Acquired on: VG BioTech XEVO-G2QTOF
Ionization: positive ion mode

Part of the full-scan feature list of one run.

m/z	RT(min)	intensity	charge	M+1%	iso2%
183.081	8.24	5.1e3	1	18	2
325.237	8.34	1.5e3	-	-	-
275.200	8.39	2.5e3	-	-	-
293.211	8.40	2.3e3	1	18	-
275.202	8.41	2.3e3	-	-	-
353.269	8.53	3.9e3	-	-	-
261.222	8.53	1.5e3	1	21	-
335.257	8.61	1.2e3	-	-	-
364.320	8.61	2.3e3	-	-	-
476.276	8.61	1.4e3	-	-	-
613.411	8.63	1.3e3	-	-	-
518.323	8.66	7.5e3	1	30	-
519.331	8.70	1.5e3	-	-	-
261.222	8.75	1.5e3	1	18	-
293.211	8.76	1.1e4	1	23	-
353.268	8.76	3.2e3	-	-	-
257.190	8.76	1.7e3	-	-	-
275.200	8.77	1.6e4	1	21	-
477.278	8.80	1.8e3	1	22	-
476.276	8.81	6.1e3	-	-	-
518.323	8.85	3.5e4	1	33	7
492.268	8.86	1.6e3	-	-	-
492.272	8.87	1.5e3	-	-	-
613.410	9.09	3.3e3	1	45	-
277.217	9.12	5.8e3	-	-	-
351.253	9.13	2.3e3	1	24	-
337.275	9.25	1.6e3	-	-	-
520.340	9.28	7.4e3	1	30	7
479.296	9.44	2.5e3	-	-	-
478.294	9.45	9.7e3	-	-	-
342.337	9.45	2.3e3	-	-	-
460.282	9.45	1.3e3	-	-	-
275.202	9.46	4.8e3	1	26	-
293.213	9.47	1.2e3	-	-	-
521.344	9.48	1.1e4	-	-	-
520.341	9.48	3.3e4	-	-	-
522.347	9.49	2.4e3	-	-	-
326.379	9.50	1.5e3	-	-	-
331.286	9.60	2.2e3	-	-	-
313.275	9.62	1.7e3	-	-	-
279.233	9.71	1.6e3	1	24	-
233.191	9.71	1.9e3	-	-	-
215.180	9.72	1.2e3	-	-	-
496.341	9.76	3.6e3	1	27	-
804.500	9.79	2.2e3	1	26	-
335.258	9.79	1.8e3	1	22	6
511.239	9.79	1.7e3	-	-	-
641.443	9.80	1.4e4	1	43	-
803.495	9.80	3.9e3	-	-	-
623.433	9.80	2.5e3	-	-	-
803.480	9.83	2.0e3	-	-	-
277.217	9.83	4.6e3	1	25	-
325.239	9.86	2.5e3	-	-	-
233.191	9.87	3.0e3	1	17	-
215.180	9.89	1.8e3	1	23	-
179.143	9.89	1.4e3	-	-	-
331.285	9.90	1.7e3	1	22	-
179.144	9.92	1.2e3	-	-	-
454.293	9.96	3.3e4	-	-	-
436.283	9.96	6.8e3	-	-	-
456.300	9.96	1.5e3	-	-	-
813.428	9.97	1.4e3	-	-	-
313.274	9.97	4.1e3	1	23	4
614.415	9.97	4.3e3	1	26	-
437.286	9.97	1.8e3	1	16	-
455.297	9.98	9.0e3	-	-	-
613.411	9.98	1.0e4	-	-	-
991.695	10.00	1.2e3	-	-	-
949.624	10.01	1.3e3	-	-	-
991.673	10.01	3.4e3	-	-	-
496.340	10.01	1.1e5	1	29	6
478.331	10.01	1.4e3	-	-	-
992.686	10.02	1.6e3	1	36	-
992.670	10.03	1.3e3	-	-	-
277.216	10.07	6.1e3	1	24	-
295.227	10.08	1.4e3	-	-	-
625.446	10.09	2.5e3	1	51	11
480.309	10.18	2.6e3	-	-	-
522.356	10.20	5.8e3	1	30	-
523.362	10.23	1.6e3	-	-	-
597.415	10.27	1.5e3	1	27	-
149.023	10.27	2.4e3	1	12	-
609.452	10.30	2.9e3	1	39	15
251.201	10.43	2.5e3	-	-	-
307.120	10.44	1.3e3	-	-	-
510.356	10.50	1.4e3	-	-	-
228.232	10.53	1.7e3	-	-	-
641.440	10.55	3.4e3	1	45	-
353.268	10.60	1.9e3	-	-	-
261.222	10.60	1.9e3	-	-	-
112.018	10.61	1.3e3	-	-	-
139.988	10.63	1.2e3	-	-	-
111.020	10.64	3.1e3	-	-	-
261.221	10.72	8.7e3	1	20	-
353.268	10.73	9.8e3	1	23	-
243.211	10.73	2.4e3	1	19	-
335.258	10.74	1.9e3	-	-	-
609.451	10.86	1.5e3	-	-	-
655.277	10.86	4.4e3	1	40	12
609.455	10.86	1.4e3	-	-	-
